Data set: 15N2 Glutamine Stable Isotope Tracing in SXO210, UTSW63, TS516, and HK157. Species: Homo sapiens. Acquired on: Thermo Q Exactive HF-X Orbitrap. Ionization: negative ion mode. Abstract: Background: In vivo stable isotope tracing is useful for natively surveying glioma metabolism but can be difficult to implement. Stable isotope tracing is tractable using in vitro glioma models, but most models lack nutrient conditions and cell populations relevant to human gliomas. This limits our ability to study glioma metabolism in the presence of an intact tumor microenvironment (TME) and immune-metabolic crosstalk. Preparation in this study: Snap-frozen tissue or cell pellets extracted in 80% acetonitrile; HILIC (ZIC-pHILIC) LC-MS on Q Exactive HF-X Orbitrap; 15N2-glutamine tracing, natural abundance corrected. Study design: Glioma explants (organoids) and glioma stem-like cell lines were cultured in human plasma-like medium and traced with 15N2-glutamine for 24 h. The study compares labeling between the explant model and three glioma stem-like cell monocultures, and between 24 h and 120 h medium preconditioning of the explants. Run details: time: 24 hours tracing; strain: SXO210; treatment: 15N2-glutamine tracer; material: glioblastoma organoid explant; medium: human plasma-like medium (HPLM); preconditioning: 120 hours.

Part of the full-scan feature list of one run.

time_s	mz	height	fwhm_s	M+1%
65	119.035	4.5e6	7	-
65	832.326	1.7e6	5	-
67	256.237	6.3e7	5	-
67	165.019	5.7e7	31	8
67	121.030	1.2e7	7	8
67	298.943	1.1e7	10	6
67	101.061	5.9e6	74	-
67	374.245	5.6e6	7	-
67	205.160	4.4e6	6	-
67	312.291	4.3e6	11	16
67	282.280	3.7e6	9	-
67	429.374	2.9e6	6	34
67	242.176	2.7e6	7	17
67	166.054	2.6e6	6	-
67	548.017	2.5e6	10	-
67	157.123	2.4e6	11	-
67	281.240	1.7e6	5	-
67	336.328	1.5e6	7	-
67	786.284	1.3e6	7	-
67	218.986	1.3e6	10	-
68	94.981	4.5e7	7	-
68	135.945	4.5e7	29	3
68	327.233	1.6e7	11	24
68	163.062	1.4e7	12	5
68	331.265	1.3e7	11	23
68	329.249	1.1e7	11	21
68	307.265	9.0e6	12	22
68	116.929	5.0e6	8	-
68	773.535	4.6e6	10	-
68	96.970	3.6e6	11	-
68	795.520	2.8e6	9	48
68	89.043	2.7e6	6	-
68	255.224	2.7e6	7	-
68	139.938	2.3e6	11	-
68	499.365	2.2e6	7	-
68	168.989	1.9e6	11	-
68	817.504	1.7e6	10	60
68	797.536	1.7e6	9	58
68	793.505	1.6e6	10	38
68	421.227	1.6e6	11	-
